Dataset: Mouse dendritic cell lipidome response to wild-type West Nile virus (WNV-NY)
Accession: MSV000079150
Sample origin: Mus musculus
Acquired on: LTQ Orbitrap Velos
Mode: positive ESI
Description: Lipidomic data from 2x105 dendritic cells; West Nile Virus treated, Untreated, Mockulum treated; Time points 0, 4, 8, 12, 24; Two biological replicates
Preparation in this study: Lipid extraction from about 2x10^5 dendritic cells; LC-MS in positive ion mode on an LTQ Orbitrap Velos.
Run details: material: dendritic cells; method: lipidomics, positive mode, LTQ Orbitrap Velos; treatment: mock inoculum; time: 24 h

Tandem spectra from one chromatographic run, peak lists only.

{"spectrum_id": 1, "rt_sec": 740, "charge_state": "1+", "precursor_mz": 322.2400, "MZ": [305.2825, 304.3235, 277.1612, 286.1226, 210.8876, 262.0966, 300.8202, 293.3107, 224.1059, 278.3454, 280.1481, 258.2776, 260.1128, 156.0831], "RelativeIntensity": [999, 891, 270, 139, 115, 115, 102, 60, 57, 54, 47, 45, 40, 40]}

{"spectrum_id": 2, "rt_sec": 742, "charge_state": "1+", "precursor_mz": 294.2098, "MZ": [277.1838, 276.2499, 170.1068, 221.0911, 210.1685, 259.1926, 224.1878, 241.1819, 152.0746], "RelativeIntensity": [999, 827, 808, 344, 255, 155, 131, 80, 40]}

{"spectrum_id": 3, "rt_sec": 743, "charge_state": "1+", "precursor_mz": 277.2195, "MZ": [259.1495, 221.0739, 241.1500, 149.0781, 207.0408, 135.0460, 231.1676, 163.0799, 165.0745, 260.2384, 219.1080, 161.0887, 235.2292, 195.1201], "RelativeIntensity": [999, 622, 464, 330, 287, 280, 262, 240, 182, 179, 171, 167, 162, 143]}

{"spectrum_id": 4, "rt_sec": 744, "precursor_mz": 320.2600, "MZ": [303.2756, 302.2885, 285.0838, 275.1993, 208.2047, 311.2682, 261.2715, 288.3465, 299.1845, 257.2068, 238.0701, 259.0875, 264.1783, 165.1516], "RelativeIntensity": [999, 829, 308, 145, 139, 103, 102, 101, 90, 85, 81, 80, 77, 70]}

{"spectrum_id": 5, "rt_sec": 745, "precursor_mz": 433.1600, "MZ": [377.1292, 321.0064, 279.1342, 322.8750, 223.0080, 415.3600, 245.0671, 215.1338, 335.2458, 416.3768, 378.1542], "RelativeIntensity": [999, 569, 311, 200, 147, 118, 90, 72, 70, 68, 49]}

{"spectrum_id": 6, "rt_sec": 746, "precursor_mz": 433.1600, "MZ": [377.0861, 320.9444, 279.0073, 322.9581, 244.9879, 415.1262, 215.0468, 222.9781, 416.2274, 335.1467, 378.1406, 321.8470], "RelativeIntensity": [999, 594, 248, 185, 108, 106, 97, 77, 75, 72, 63, 32]}

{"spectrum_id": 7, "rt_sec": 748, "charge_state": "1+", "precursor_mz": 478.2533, "MZ": [461.3313, 422.1515, 460.3456, 470.3239, 449.2463, 433.3287, 457.0029, 420.2614, 393.0295, 434.2843, 385.2174, 279.0483, 418.4432, 450.1548], "RelativeIntensity": [999, 567, 396, 372, 232, 224, 222, 209, 173, 136, 124, 91, 90, 89]}

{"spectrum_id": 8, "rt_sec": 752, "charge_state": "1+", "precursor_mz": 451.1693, "MZ": [395.0861, 387.1616, 433.1262, 331.1079], "RelativeIntensity": [999, 647, 589, 53]}

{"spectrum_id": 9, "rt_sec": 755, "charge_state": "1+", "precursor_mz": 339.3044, "MZ": [294.2959, 321.1788, 307.2186, 322.2291, 303.1251, 275.1122, 297.3081, 293.2205, 276.2699, 283.2245], "RelativeIntensity": [999, 628, 165, 154, 116, 115, 86, 77, 49, 43]}

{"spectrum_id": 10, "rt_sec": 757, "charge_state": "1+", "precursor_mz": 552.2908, "MZ": [451.1685, 395.1052, 387.1966, 433.1580, 331.1335], "RelativeIntensity": [999, 186, 146, 105, 33]}

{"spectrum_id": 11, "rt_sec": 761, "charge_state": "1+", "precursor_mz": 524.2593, "MZ": [451.1673, 507.2879, 506.1481, 469.1416, 492.3276, 479.8724, 439.1775, 452.2044, 480.8591, 513.7704, 337.3009, 464.6624, 461.4419, 428.3827], "RelativeIntensity": [999, 808, 400, 328, 157, 148, 117, 106, 97, 79, 74, 73, 72, 63]}

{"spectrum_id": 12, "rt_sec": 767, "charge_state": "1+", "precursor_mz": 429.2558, "MZ": [341.0637, 319.0091, 411.3728, 383.3114, 429.2560, 397.4169, 412.2465, 410.4619, 401.3177, 233.2060, 208.9980, 320.0927, 369.2485, 365.4111], "RelativeIntensity": [999, 963, 634, 185, 131, 127, 107, 86, 83, 80, 71, 67, 66, 65]}

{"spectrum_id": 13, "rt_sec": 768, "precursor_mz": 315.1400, "MZ": [315.1386, 175.0171, 231.0802, 259.0753, 229.0647, 241.0646], "RelativeIntensity": [999, 254, 163, 103, 15, 10]}

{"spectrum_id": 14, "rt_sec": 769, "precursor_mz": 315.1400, "MZ": [259.0554, 174.9722, 231.0377, 297.2567, 241.0456, 85.1058, 229.1093, 269.2844, 285.1434], "RelativeIntensity": [999, 883, 861, 95, 66, 59, 59, 40, 31]}

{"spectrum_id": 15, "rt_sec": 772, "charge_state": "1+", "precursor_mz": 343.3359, "MZ": [313.0071, 325.2189, 249.0144, 328.2167, 116.0017, 137.1666, 218.0833, 105.0342, 92.0971, 101.9770, 185.0087], "RelativeIntensity": [999, 744, 690, 491, 458, 436, 383, 375, 352, 342, 326]}

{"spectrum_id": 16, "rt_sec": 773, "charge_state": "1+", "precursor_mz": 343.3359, "MZ": [280.1992, 325.2738, 326.2365, 313.0495, 298.2233, 243.1493, 301.2186, 315.2234, 299.2571, 327.3923, 307.2191, 227.2783, 261.1750, 281.1703], "RelativeIntensity": [999, 830, 420, 356, 296, 231, 182, 118, 116, 113, 110, 109, 109, 100]}

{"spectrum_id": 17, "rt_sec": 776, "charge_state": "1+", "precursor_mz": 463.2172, "MZ": [446.2134, 445.1257, 407.1358, 417.3605, 418.1178, 455.0407, 355.2451, 446.8797, 431.3316, 347.0696, 400.1728, 129.0882, 239.2772, 263.2117], "RelativeIntensity": [999, 844, 672, 409, 255, 206, 200, 165, 147, 145, 144, 143, 132, 130]}

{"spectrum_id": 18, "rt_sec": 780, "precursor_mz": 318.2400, "MZ": [318.2374, 301.1822, 283.2214, 221.2012, 262.2160, 255.1549, 260.2534, 290.2182, 218.0426, 274.0879, 265.2883, 203.2240, 157.0501, 258.0168], "RelativeIntensity": [999, 237, 65, 54, 34, 28, 27, 27, 26, 26, 25, 20, 20, 19]}

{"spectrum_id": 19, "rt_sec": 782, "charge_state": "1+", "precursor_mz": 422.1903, "MZ": [405.2280, 404.0883, 377.4510, 394.2188, 234.2382, 387.1375, 349.1629, 366.3062, 386.3589, 359.2039, 413.2841], "RelativeIntensity": [999, 381, 208, 56, 48, 39, 38, 36, 34, 32, 31]}

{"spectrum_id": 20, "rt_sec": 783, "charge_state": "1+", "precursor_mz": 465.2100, "MZ": [447.2378, 409.1751, 436.2169, 405.2293, 448.2551, 393.3430, 420.3444, 456.6766, 257.8909, 283.2636, 228.9358, 419.4458, 424.0186, 423.2737], "RelativeIntensity": [999, 630, 576, 491, 391, 277, 257, 200, 194, 185, 163, 151, 146, 139]}

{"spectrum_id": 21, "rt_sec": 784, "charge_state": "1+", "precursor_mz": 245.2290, "MZ": [161.0997, 175.1116, 189.1563, 133.0473, 147.1270, 163.1476, 217.1860, 149.1319, 121.1201, 203.1851, 135.0483, 123.1190, 119.1316, 109.1261], "RelativeIntensity": [999, 906, 711, 615, 537, 508, 399, 352, 310, 285, 221, 154, 146, 121]}

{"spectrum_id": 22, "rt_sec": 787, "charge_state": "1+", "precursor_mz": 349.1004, "MZ": [349.0998, 293.0366, 175.0169, 119.0269, 231.0800, 227.0488], "RelativeIntensity": [999, 596, 427, 188, 101, 80]}

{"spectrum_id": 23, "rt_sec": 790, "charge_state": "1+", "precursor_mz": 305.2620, "MZ": [287.2539, 151.0653, 288.2330, 179.0377, 133.1296, 245.2398, 259.2270, 277.2224, 195.1325, 270.2833, 289.2987, 161.0927, 189.1640, 249.2055], "RelativeIntensity": [999, 498, 261, 157, 97, 93, 80, 76, 70, 65, 59, 55, 46, 44]}

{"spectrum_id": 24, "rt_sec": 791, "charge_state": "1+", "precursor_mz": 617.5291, "MZ": [600.4154, 599.2724, 574.5265, 582.1276, 593.0405, 571.5342, 321.1069, 609.1552, 554.5447, 601.3095, 598.5443, 529.2927, 514.2523, 471.2863], "RelativeIntensity": [999, 700, 175, 170, 169, 147, 126, 126, 125, 115, 110, 109, 103, 101]}

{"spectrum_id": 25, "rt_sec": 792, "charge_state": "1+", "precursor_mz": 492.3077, "MZ": [194.9063, 447.1823, 474.1989, 475.1721, 483.8625, 405.3149, 432.2877, 434.2141, 448.1770, 364.9755, 360.2933, 302.9109, 406.9648, 450.2323], "RelativeIntensity": [999, 438, 369, 258, 256, 139, 95, 77, 75, 70, 59, 58, 51, 48]}

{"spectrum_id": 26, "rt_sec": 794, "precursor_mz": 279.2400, "MZ": [263.2683, 245.1450, 261.2757, 243.2311, 165.1575, 262.2897, 123.1551, 135.0500, 147.1708, 151.1195, 166.1879, 142.0381, 179.1258, 121.0170], "RelativeIntensity": [999, 623, 589, 203, 114, 107, 103, 87, 78, 69, 66, 63, 61, 60]}

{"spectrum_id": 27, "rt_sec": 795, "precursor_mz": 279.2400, "MZ": [263.2504, 261.2568, 245.1962, 262.3150, 163.2135, 95.1277, 165.1620, 147.1580, 81.1015, 223.1828, 135.1601, 219.2170, 123.1487, 221.2296], "RelativeIntensity": [999, 727, 319, 217, 212, 174, 170, 157, 152, 135, 135, 125, 125, 120]}

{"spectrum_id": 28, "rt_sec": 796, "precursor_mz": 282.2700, "MZ": [265.2690, 247.2622, 264.2734], "RelativeIntensity": [999, 423, 109]}

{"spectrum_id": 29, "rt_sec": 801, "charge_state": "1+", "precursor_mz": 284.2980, "MZ": [267.1773, 249.2089, 266.1850, 256.2417, 231.2490, 221.2179, 222.9666], "RelativeIntensity": [999, 457, 292, 186, 105, 84, 40]}

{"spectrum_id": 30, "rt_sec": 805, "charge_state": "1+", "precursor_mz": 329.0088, "MZ": [252.9174, 250.9359, 311.2125, 174.9983, 176.9246, 293.3027, 255.0528, 268.2759, 250.1279], "RelativeIntensity": [999, 585, 207, 109, 90, 45, 37, 36, 34]}

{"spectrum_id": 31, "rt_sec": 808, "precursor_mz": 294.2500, "MZ": [276.2314, 277.1992, 259.1913, 196.1313, 241.1650, 238.1392, 234.1523, 170.0930, 156.0809, 175.1593, 258.2330], "RelativeIntensity": [999, 653, 463, 135, 106, 100, 68, 67, 52, 36, 34]}

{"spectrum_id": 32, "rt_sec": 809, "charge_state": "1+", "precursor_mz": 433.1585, "MZ": [377.0588, 320.9274, 433.1565, 279.0331, 322.8847, 244.9919, 215.1295, 335.1927, 378.0415, 415.3463, 223.0822, 416.3565, 322.0177], "RelativeIntensity": [999, 613, 380, 263, 223, 117, 111, 98, 88, 86, 75, 48, 37]}

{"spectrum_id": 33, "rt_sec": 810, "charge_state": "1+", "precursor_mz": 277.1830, "MZ": [235.1313, 203.0299, 259.1072, 221.0396, 201.0734, 183.0627, 161.0232, 217.0916, 177.1178, 231.2323, 260.1981], "RelativeIntensity": [999, 310, 257, 165, 163, 135, 96, 48, 44, 42, 37]}

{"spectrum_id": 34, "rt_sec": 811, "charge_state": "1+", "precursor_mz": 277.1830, "MZ": [235.1369, 203.0931, 259.1591, 201.0903, 221.0977, 183.0626, 161.0514, 217.1697, 241.2652, 177.1041, 235.9525], "RelativeIntensity": [999, 346, 277, 188, 146, 138, 125, 70, 39, 36, 33]}

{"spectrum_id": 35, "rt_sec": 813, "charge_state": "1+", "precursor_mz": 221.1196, "MZ": [203.0935, 161.1120, 165.1165, 193.1221, 137.1554, 203.9550, 163.1638, 179.0165, 151.0863], "RelativeIntensity": [999, 370, 147, 67, 51, 49, 47, 43, 40]}

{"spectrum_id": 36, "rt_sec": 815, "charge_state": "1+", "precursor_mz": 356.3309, "MZ": [338.2242, 284.2490, 318.2037, 283.3422, 339.2245, 238.2141, 320.3065, 292.3485, 267.0891, 326.0628, 268.0287, 219.1844, 300.0484, 340.1880], "RelativeIntensity": [999, 854, 534, 285, 184, 130, 129, 81, 79, 74, 68, 66, 66, 65]}

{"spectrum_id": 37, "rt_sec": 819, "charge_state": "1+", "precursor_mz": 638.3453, "MZ": [582.2507, 526.1869, 581.2460, 393.0902, 525.1830, 325.2787, 394.0935, 308.0916, 590.7084, 161.9408, 206.0554, 455.4146, 154.0870, 224.1881], "RelativeIntensity": [999, 260, 179, 147, 108, 80, 76, 74, 69, 57, 54, 51, 50, 50]}

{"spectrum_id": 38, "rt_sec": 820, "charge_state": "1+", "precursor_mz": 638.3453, "MZ": [582.2585, 581.3229, 621.3032, 620.1945, 432.0840, 626.5961, 583.4218, 629.6036], "RelativeIntensity": [999, 171, 157, 96, 78, 74, 65, 56]}

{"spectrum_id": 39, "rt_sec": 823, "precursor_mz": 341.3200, "MZ": [324.2198, 279.2338, 296.2600, 341.3216, 324.9862, 95.0867, 123.1183, 324.2915, 109.1050, 311.9629, 323.2541, 97.1019, 276.7265, 109.0657], "RelativeIntensity": [999, 934, 773, 680, 661, 617, 538, 485, 483, 415, 404, 396, 388, 387]}

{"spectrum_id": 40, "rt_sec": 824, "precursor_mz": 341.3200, "MZ": [296.1968, 324.1905, 323.3304, 281.2562, 293.3338, 296.9747, 278.1915], "RelativeIntensity": [999, 182, 155, 70, 58, 54, 32]}

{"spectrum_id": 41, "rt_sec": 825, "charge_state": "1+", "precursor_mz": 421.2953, "MZ": [172.0969, 376.2286, 276.0585, 188.0619, 135.0509, 403.2715, 155.0500, 125.0493, 107.0966, 304.1017, 171.1371, 109.1404, 111.0116, 153.1184], "RelativeIntensity": [999, 593, 579, 233, 172, 123, 96, 96, 87, 81, 67, 56, 53, 53]}

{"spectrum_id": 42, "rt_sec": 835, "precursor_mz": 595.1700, "MZ": [117.0111, 595.1674, 407.0092, 147.1181, 393.0897, 565.1572, 509.0938, 376.9985, 147.0219, 239.0488, 295.1120, 189.1654, 539.1037, 260.9948], "RelativeIntensity": [999, 850, 840, 137, 76, 61, 53, 52, 48, 42, 38, 35, 33, 31]}

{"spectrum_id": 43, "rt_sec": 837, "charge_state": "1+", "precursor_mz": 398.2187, "MZ": [210.0522, 282.1126, 380.2857, 194.1180, 236.1750, 165.0901, 164.1243, 352.2050, 193.1135, 381.3434, 150.0290, 192.0902, 166.0661, 280.0982], "RelativeIntensity": [999, 824, 255, 221, 115, 103, 94, 93, 73, 69, 67, 59, 55, 53]}

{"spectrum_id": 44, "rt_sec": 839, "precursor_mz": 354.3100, "MZ": [103.0463, 336.1969, 337.2631, 318.2387, 175.0873, 296.2050, 294.3355, 309.3077, 281.3023, 184.1520, 253.0507, 81.9856, 307.2772, 322.2443], "RelativeIntensity": [999, 597, 521, 513, 449, 327, 219, 210, 93, 81, 75, 71, 66, 66]}

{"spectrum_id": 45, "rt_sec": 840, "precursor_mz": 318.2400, "MZ": [301.1685, 300.1917, 302.2704, 283.1463, 262.0474, 272.2508, 273.3127, 258.2688, 219.1427, 111.1043, 189.0779, 254.2015, 206.1280, 241.0950], "RelativeIntensity": [999, 613, 578, 252, 190, 177, 124, 120, 96, 95, 92, 76, 75, 72]}

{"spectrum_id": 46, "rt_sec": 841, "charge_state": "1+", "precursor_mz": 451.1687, "MZ": [395.0991, 433.1612, 387.2066], "RelativeIntensity": [999, 132, 121]}

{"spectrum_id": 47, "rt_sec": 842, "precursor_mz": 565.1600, "MZ": [509.0927, 547.3368, 116.9967, 309.3504, 281.2290, 495.1751, 452.9959, 548.2936, 509.9063, 327.3073], "RelativeIntensity": [999, 207, 127, 121, 80, 61, 59, 56, 36, 31]}

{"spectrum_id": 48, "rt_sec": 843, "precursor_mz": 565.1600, "MZ": [509.1142, 547.3582, 116.9047, 281.3159, 309.3848, 548.2962, 327.3614, 495.2314, 509.8134], "RelativeIntensity": [999, 174, 149, 87, 80, 54, 44, 41, 37]}

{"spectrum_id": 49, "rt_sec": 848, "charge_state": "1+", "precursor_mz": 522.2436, "MZ": [449.1346, 505.2028, 466.0818, 504.4696, 503.4593, 513.4388, 477.4986, 450.0170, 506.2642, 464.3030, 514.2756], "RelativeIntensity": [999, 463, 155, 132, 54, 46, 41, 36, 35, 35, 31]}

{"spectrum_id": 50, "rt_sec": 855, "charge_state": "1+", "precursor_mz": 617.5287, "MZ": [600.5488, 599.4594, 320.3420, 582.1807, 559.4065, 608.6927, 460.3257, 560.4227, 505.8059, 572.5857, 520.2804, 440.2201, 601.4547, 535.1789], "RelativeIntensity": [999, 934, 480, 421, 284, 224, 189, 170, 105, 103, 103, 96, 93, 92]}

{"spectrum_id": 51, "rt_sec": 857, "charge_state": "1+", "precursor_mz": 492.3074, "MZ": [194.9585, 474.4761, 475.2742, 447.3936, 413.2592, 457.3816, 278.2892, 394.3415, 391.8767], "RelativeIntensity": [999, 294, 164, 119, 67, 60, 56, 44, 34]}

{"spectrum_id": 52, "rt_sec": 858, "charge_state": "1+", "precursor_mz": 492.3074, "MZ": [195.0636, 474.3114, 475.2187, 447.4340, 433.9753, 436.2769, 353.1562, 362.2202, 457.4392, 429.3097, 462.0293, 196.0350, 435.2069, 402.9456], "RelativeIntensity": [999, 311, 299, 129, 68, 67, 63, 61, 52, 50, 48, 47, 46, 44]}

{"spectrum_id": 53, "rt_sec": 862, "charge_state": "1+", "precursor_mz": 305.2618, "MZ": [287.2461, 288.2292, 151.1273, 179.1630, 277.2620, 259.2069, 245.2398, 193.2283, 233.1597, 161.1810, 269.2408, 231.2525, 270.2645, 221.1741], "RelativeIntensity": [999, 494, 340, 237, 183, 151, 108, 84, 65, 65, 64, 57, 56, 53]}

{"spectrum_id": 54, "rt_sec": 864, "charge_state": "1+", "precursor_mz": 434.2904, "MZ": [98.9852, 229.0052, 183.0434, 407.2984, 108.0452, 247.0026, 379.1105, 409.0387, 403.1430, 411.7215, 319.0890, 234.9785, 110.9313, 412.4908], "RelativeIntensity": [999, 552, 441, 241, 168, 157, 132, 117, 115, 114, 111, 109, 106, 100]}

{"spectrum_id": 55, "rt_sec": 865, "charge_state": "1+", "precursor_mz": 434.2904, "MZ": [417.2876, 379.1357, 322.9331, 418.3183, 228.9999, 407.3815, 403.2357, 321.0851, 325.0272, 389.2657, 375.4091, 421.1777, 276.0779, 400.3846], "RelativeIntensity": [999, 672, 525, 422, 403, 368, 329, 300, 292, 234, 180, 123, 120, 119]}

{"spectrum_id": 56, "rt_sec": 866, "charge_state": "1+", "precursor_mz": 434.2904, "MZ": [379.0936, 417.2774, 229.0438, 322.9857, 418.1704, 321.0612, 322.2621, 324.9550, 416.4177, 407.3563, 374.3174, 280.0234, 273.2626, 399.4798], "RelativeIntensity": [999, 956, 743, 593, 593, 273, 268, 210, 187, 162, 134, 131, 124, 122]}

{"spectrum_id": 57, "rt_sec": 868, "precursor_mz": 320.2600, "MZ": [319.2775, 320.2816, 320.2589, 320.3733, 319.1672, 319.2301, 319.2013, 320.3478, 320.1634, 319.3734], "RelativeIntensity": [999, 657, 634, 8, 7, 7, 7, 6, 5, 5]}

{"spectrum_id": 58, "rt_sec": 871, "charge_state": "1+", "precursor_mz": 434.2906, "MZ": [378.0896, 417.2173, 416.1738, 322.0334, 322.9617, 389.3659, 280.1797, 377.1568, 244.9444, 371.4566, 378.9740, 336.1956, 402.2635, 224.1452], "RelativeIntensity": [999, 776, 492, 446, 396, 323, 287, 273, 222, 189, 183, 179, 149, 130]}

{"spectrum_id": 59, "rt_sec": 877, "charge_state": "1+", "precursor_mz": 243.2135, "MZ": [173.0912, 187.1991, 201.1191, 225.1725, 130.9924, 211.1272, 161.1373, 145.1525, 159.0953, 215.1986, 121.1352, 149.1882, 119.1223, 177.1522], "RelativeIntensity": [999, 911, 553, 455, 394, 377, 357, 340, 335, 204, 182, 156, 147, 137]}

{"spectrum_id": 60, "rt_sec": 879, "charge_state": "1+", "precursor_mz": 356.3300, "MZ": [318.2435, 286.0123, 238.1899, 285.0110, 108.0451, 287.0155, 128.9549, 342.0994, 202.1698, 109.8943, 116.9286, 102.0091, 289.1596, 106.8604], "RelativeIntensity": [999, 462, 390, 230, 169, 130, 123, 112, 107, 97, 79, 78, 78, 76]}

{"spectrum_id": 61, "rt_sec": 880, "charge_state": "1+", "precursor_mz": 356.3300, "MZ": [311.2682, 318.2742, 338.1574, 339.2223, 238.1307, 320.2508, 237.1687, 284.2431, 292.2978, 310.2466, 300.0675, 283.2380, 296.8484, 255.1223], "RelativeIntensity": [999, 994, 798, 779, 646, 410, 317, 315, 306, 191, 183, 172, 157, 130]}

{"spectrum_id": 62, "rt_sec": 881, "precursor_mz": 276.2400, "MZ": [259.1514, 241.1302, 258.1860, 259.7701, 175.1523, 217.0019], "RelativeIntensity": [999, 146, 140, 50, 49, 31]}

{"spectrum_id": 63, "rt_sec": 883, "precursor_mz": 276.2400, "MZ": [259.2007, 258.2383, 241.2205, 175.2035], "RelativeIntensity": [999, 134, 112, 46]}

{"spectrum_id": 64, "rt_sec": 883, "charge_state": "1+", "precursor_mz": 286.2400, "MZ": [244.2656, 268.2658, 226.2550, 104.0719, 268.3040], "RelativeIntensity": [999, 169, 93, 37, 30]}

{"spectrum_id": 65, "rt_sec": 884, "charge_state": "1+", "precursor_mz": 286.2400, "MZ": [269.1541, 268.2099, 177.0549, 226.2534, 277.0204, 251.2701, 277.7193, 254.2948], "RelativeIntensity": [999, 346, 179, 116, 91, 63, 51, 33]}

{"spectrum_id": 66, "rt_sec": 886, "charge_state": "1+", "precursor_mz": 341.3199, "MZ": [296.1974, 281.2242, 299.1530, 323.2079], "RelativeIntensity": [999, 235, 130, 45]}

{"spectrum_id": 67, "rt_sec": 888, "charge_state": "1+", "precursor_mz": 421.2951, "MZ": [172.1179, 376.2574, 276.0649, 155.0328, 403.2564, 188.0607, 109.1392, 125.0815, 172.8041, 171.0265, 107.1251, 404.2346, 305.2740, 119.1391], "RelativeIntensity": [999, 498, 398, 280, 176, 147, 132, 91, 53, 47, 47, 46, 42, 36]}

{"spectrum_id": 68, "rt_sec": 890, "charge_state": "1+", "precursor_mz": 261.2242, "MZ": [243.2068, 163.1593, 149.1058, 177.0908, 215.1760, 233.2015, 161.1870, 135.1669, 187.1033, 147.1459, 173.1342, 145.1162, 141.1477, 165.1676], "RelativeIntensity": [999, 213, 159, 97, 89, 81, 80, 76, 59, 54, 51, 48, 39, 38]}

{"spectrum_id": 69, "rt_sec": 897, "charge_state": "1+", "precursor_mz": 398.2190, "MZ": [282.1161, 210.0908, 165.0749, 166.0345, 380.3497, 164.0685, 194.1383, 236.0593, 177.2230, 208.1832, 370.2527, 252.0254, 353.2790, 178.1344], "RelativeIntensity": [999, 383, 368, 222, 199, 175, 148, 126, 108, 94, 78, 73, 72, 58]}

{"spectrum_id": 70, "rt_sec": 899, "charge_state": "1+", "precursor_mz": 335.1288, "MZ": [335.1280, 121.0292, 279.1233, 109.1027, 149.1331, 91.0550, 210.9294, 327.8495, 303.7816, 330.7637, 112.9568, 111.8487, 136.1364, 133.8596], "RelativeIntensity": [999, 49, 44, 42, 38, 34, 32, 32, 28, 28, 27, 26, 24, 23]}

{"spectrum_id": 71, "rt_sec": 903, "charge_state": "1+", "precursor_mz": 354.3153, "MZ": [103.0871, 336.2220, 337.3425, 318.2673, 175.2024, 267.1077, 282.3041, 296.3062, 280.2336, 291.1361, 300.0362, 319.3124, 325.0494, 322.3552], "RelativeIntensity": [999, 587, 569, 426, 314, 278, 197, 174, 165, 123, 122, 107, 91, 72]}

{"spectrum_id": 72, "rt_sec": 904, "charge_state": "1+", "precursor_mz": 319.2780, "MZ": [301.2534, 302.2629, 274.2372, 263.0385, 151.1628, 287.1615, 191.1173, 291.2057, 243.3047, 259.2240, 245.1690, 221.1821, 133.0442, 223.1622], "RelativeIntensity": [999, 398, 326, 198, 168, 147, 139, 120, 112, 87, 77, 56, 44, 38]}

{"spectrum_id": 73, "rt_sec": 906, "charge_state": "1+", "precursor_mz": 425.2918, "MZ": [408.3130, 407.2133, 380.4113, 365.1826, 389.3517, 379.2762, 369.3133, 322.2908, 409.2705, 383.2146, 187.0401, 175.0955, 285.1322, 353.3719], "RelativeIntensity": [999, 646, 118, 118, 100, 96, 79, 59, 56, 55, 54, 52, 46, 45]}

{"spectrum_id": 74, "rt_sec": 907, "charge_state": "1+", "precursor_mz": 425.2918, "MZ": [408.3567, 407.2971, 365.1735, 379.3866, 293.1837, 389.3342, 367.2632, 397.4693, 398.4812, 393.4803, 311.2196, 343.2799, 395.4035, 322.3902], "RelativeIntensity": [999, 657, 227, 177, 87, 76, 73, 64, 63, 62, 61, 60, 58, 55]}

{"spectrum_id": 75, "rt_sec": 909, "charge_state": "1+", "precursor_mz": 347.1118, "MZ": [290.9997, 196.9867, 190.9875, 247.0758, 329.2271, 83.0979, 245.1705, 207.0315, 315.1654, 181.1674, 319.1323, 299.1123, 330.3254, 285.0708], "RelativeIntensity": [999, 771, 646, 605, 589, 168, 104, 88, 88, 79, 72, 60, 60, 52]}

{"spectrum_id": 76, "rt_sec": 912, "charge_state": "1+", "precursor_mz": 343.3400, "MZ": [313.0085, 135.0819, 153.0930, 273.1619, 143.0110, 173.1696, 192.9157], "RelativeIntensity": [999, 928, 859, 786, 643, 457, 429]}

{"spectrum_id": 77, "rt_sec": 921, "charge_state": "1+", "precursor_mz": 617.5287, "MZ": [600.4926, 320.2503, 599.5001, 559.4695, 533.1329, 608.9913, 572.2929, 520.2650, 582.4440, 573.4087, 543.5030, 519.6058, 569.4555, 538.0259], "RelativeIntensity": [999, 790, 361, 235, 203, 125, 113, 107, 95, 81, 80, 77, 73, 72]}

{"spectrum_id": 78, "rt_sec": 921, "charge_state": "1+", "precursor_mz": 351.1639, "MZ": [277.0888, 193.0665, 295.0909, 259.0779, 233.0620, 201.0480, 249.0934, 133.0293, 221.0971, 334.2783, 231.0823], "RelativeIntensity": [999, 529, 413, 109, 105, 74, 55, 49, 36, 33, 30]}

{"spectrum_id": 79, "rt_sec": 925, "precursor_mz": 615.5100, "MZ": [598.4471, 597.3688, 599.5059, 607.0685, 572.2454, 318.3360, 555.0530, 583.3328, 530.2232, 558.3307, 356.0697, 497.7153, 509.6841, 493.4445], "RelativeIntensity": [999, 434, 427, 406, 288, 264, 219, 176, 148, 148, 146, 134, 130, 127]}

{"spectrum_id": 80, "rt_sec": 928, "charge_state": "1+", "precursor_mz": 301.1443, "MZ": [283.2502, 245.1826, 255.2335, 227.2152, 213.1621, 269.2502, 273.1129, 257.2195, 171.0278, 241.2905, 229.1659, 173.0397, 231.0828, 274.1876], "RelativeIntensity": [999, 755, 409, 270, 180, 113, 113, 109, 92, 89, 85, 81, 79, 73]}

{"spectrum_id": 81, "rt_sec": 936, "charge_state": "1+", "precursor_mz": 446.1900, "MZ": [417.1613, 361.0931, 241.1512, 335.1705, 353.1584, 217.1156, 390.1190], "RelativeIntensity": [999, 132, 122, 116, 84, 34, 32]}

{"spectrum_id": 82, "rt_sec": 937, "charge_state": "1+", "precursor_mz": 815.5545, "MZ": [313.3240, 142.1602, 172.1712], "RelativeIntensity": [999, 229, 212]}

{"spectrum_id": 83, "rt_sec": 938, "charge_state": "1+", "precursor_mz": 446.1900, "MZ": [417.1288, 361.0828, 241.1703, 335.1643, 353.1628], "RelativeIntensity": [999, 148, 145, 118, 74]}

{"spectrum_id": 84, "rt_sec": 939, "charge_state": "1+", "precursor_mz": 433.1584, "MZ": [377.0639, 320.9285, 279.1012, 322.9590, 244.9512, 415.3251, 416.3566, 215.1265, 335.2618, 378.0316, 223.0509, 321.9527, 414.4403], "RelativeIntensity": [999, 620, 283, 141, 130, 114, 98, 93, 74, 65, 64, 43, 34]}

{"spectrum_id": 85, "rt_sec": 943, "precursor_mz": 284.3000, "MZ": [267.1863, 249.0864, 266.1467, 256.2284, 158.1350, 231.2039, 222.9603, 221.2183, 127.1417], "RelativeIntensity": [999, 378, 261, 182, 63, 60, 37, 34, 31]}

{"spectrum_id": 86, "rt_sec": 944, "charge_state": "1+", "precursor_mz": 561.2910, "MZ": [503.2361, 561.2918, 108.9809, 404.1659, 104.1276, 124.1352, 109.0626, 362.3819, 380.0258], "RelativeIntensity": [999, 254, 56, 49, 46, 46, 45, 42, 39]}

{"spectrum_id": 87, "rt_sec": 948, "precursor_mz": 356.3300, "MZ": [339.2231, 311.2473, 338.3213, 296.2982, 103.1428, 325.2812, 256.1996, 266.9351, 268.1015, 300.2581, 284.1555, 255.0351, 297.2043, 328.3175], "RelativeIntensity": [999, 675, 595, 231, 211, 204, 190, 176, 137, 137, 137, 127, 111, 105]}

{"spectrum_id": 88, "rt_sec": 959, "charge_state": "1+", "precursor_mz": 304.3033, "MZ": [212.2228, 286.2543, 288.3492, 244.1382, 262.2387, 275.2538, 219.2619, 223.0519, 242.1988, 276.1910, 241.0786, 259.2181, 197.2337, 202.1818], "RelativeIntensity": [999, 338, 175, 161, 127, 109, 74, 55, 51, 50, 45, 43, 36, 31]}

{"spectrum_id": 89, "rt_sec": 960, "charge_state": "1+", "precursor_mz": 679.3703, "MZ": [662.4260, 617.2780, 661.2712, 637.7797, 635.1005, 644.4378, 382.3836, 647.3522, 331.2737, 607.4906, 513.3156, 616.6462, 563.8449, 229.1958], "RelativeIntensity": [999, 121, 110, 101, 90, 59, 56, 54, 40, 37, 36, 35, 34, 31]}

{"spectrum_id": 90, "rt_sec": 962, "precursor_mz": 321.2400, "MZ": [321.2422, 303.2543, 147.0220, 289.2306, 165.0324, 304.2483], "RelativeIntensity": [999, 132, 80, 30, 26, 21]}

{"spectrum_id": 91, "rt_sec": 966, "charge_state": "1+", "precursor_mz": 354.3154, "MZ": [103.0666, 336.3660, 337.3267, 175.1142, 267.0574, 280.2791, 324.7938, 294.2627, 268.0594, 340.8684, 270.3088, 309.2620, 291.2758, 217.2769], "RelativeIntensity": [999, 733, 644, 388, 376, 194, 89, 85, 77, 74, 71, 65, 60, 58]}
